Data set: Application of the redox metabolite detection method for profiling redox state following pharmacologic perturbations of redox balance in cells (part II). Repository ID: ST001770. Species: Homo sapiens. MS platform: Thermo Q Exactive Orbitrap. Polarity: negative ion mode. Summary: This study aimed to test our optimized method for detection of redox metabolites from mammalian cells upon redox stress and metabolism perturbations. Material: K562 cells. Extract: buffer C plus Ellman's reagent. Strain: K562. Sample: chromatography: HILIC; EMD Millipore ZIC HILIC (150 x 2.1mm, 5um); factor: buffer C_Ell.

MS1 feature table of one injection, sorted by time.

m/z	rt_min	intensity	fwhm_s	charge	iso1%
94.993	10.36	5.9e4	24	-	-
223.046	10.36	5.6e4	6	-	-
75.009	10.40	9.7e5	9	-	-
419.069	10.40	4.8e5	20	1	14
239.017	10.40	2.4e5	12	-	-
155.000	10.40	1.2e5	11	-	-
380.048	10.40	1.1e5	13	-	-
213.002	10.40	1.0e5	17	-	-
169.099	10.40	8.8e4	41	-	-
295.071	10.40	8.3e4	10	-	-
422.043	10.40	7.5e4	11	-	-
229.083	10.40	6.9e4	14	-	-
443.014	10.40	6.4e4	13	-	-
321.047	10.40	6.2e4	16	-	-
100.012	10.40	5.6e4	26	-	-
347.041	10.42	2.1e5	12	1	11
343.029	10.42	1.6e5	11	1	12
361.039	10.42	8.1e4	11	-	-
152.981	10.43	3.5e5	15	-	-
423.040	10.43	2.1e5	11	-	-
405.030	10.43	2.1e5	12	-	-
425.004	10.43	1.6e5	20	1	12
281.028	10.43	1.2e5	11	1	21
105.038	10.43	1.1e5	11	-	-
233.078	10.43	8.6e4	15	-	-
441.051	10.43	8.4e4	11	1	19
112.012	10.43	7.4e4	28	-	-
231.028	10.47	2.1e5	11	-	-
112.988	10.47	1.9e5	13	-	-
228.997	10.47	1.8e5	10	-	-
130.999	10.47	1.3e5	22	-	-
504.010	10.47	1.0e5	14	1	24
88.012	10.47	9.1e4	24	-	-
166.996	10.47	9.0e4	11	-	-
154.015	10.47	8.1e4	43	-	-
421.025	10.47	7.7e4	9	-	-
203.068	10.47	5.6e4	11	-	-
489.994	10.49	1.1e5	21	-	-
266.088	10.49	8.4e4	9	-	-
89.024	10.50	9.9e5	74	-	-
91.022	10.50	8.5e5	11	-	-
421.040	10.50	5.0e5	14	-	-
140.012	10.50	3.5e5	13	-	-
100.986	10.50	2.4e5	106	-	-
239.035	10.50	1.9e5	14	-	-
193.024	10.50	1.8e5	26	-	-
439.050	10.50	1.7e5	14	1	19
260.089	10.50	9.8e4	19	-	-
443.023	10.50	7.7e4	4	-	-
263.097	10.50	7.3e4	22	-	-
399.043	10.52	7.8e4	13	-	-
407.028	10.54	8.8e5	6	1	11
425.039	10.54	7.0e5	4	-	-
391.033	10.54	6.5e5	6	1	14
427.055	10.54	4.5e5	4	1	11
423.023	10.54	2.9e5	6	1	6
135.971	10.54	2.5e5	20	-	-
437.035	10.54	2.5e5	7	1	11
295.885	10.54	2.5e5	28	-	-
408.048	10.54	2.3e5	4	-	-
406.032	10.54	2.2e5	6	-	-
297.883	10.54	2.0e5	8	-	-
424.042	10.54	1.8e5	4	-	-
390.037	10.54	1.7e5	6	-	-
118.005	10.54	1.4e5	37	-	-
426.058	10.54	1.2e5	6	-	-
155.000	10.54	1.1e5	13	-	-
440.999	10.54	1.0e5	6	-	-
310.979	10.54	1.0e5	7	-	-
248.979	10.54	8.3e4	7	-	-
459.906	10.54	7.7e4	25	-	-
422.027	10.54	7.3e4	6	-	-
230.968	10.54	7.1e4	5	-	-
302.052	10.54	6.9e4	10	-	-
511.963	10.54	6.3e4	15	-	-
348.972	10.54	6.0e4	8	-	-
209.020	10.54	5.8e4	15	-	-
453.994	10.56	1.7e5	9	-	-
303.049	10.56	1.5e5	11	-	-
322.045	10.58	1.7e5	11	-	-
446.949	10.58	1.3e5	8	-	-
459.032	10.58	1.2e5	7	-	-
409.960	10.58	1.0e5	9	-	-
544.927	10.58	9.1e4	6	-	-
520.965	10.58	7.9e4	4	-	-
525.943	10.58	7.2e4	7	-	-
693.930	10.58	6.8e4	4	-	-
489.042	10.58	6.8e4	9	-	-
424.966	10.60	9.9e4	9	-	-
421.006	10.60	5.7e4	13	-	-
288.997	10.61	9.8e5	9	1	6
343.949	10.61	5.8e5	10	1	12
610.803	10.61	4.1e5	12	1	7
475.990	10.61	2.5e5	13	-	-
534.805	10.61	2.1e5	15	-	-
405.983	10.61	2.0e5	8	-	-
103.004	10.61	1.9e5	13	-	-
436.829	10.61	1.8e5	15	-	-
526.824	10.61	1.7e5	17	-	-
624.804	10.61	1.5e5	15	-	-
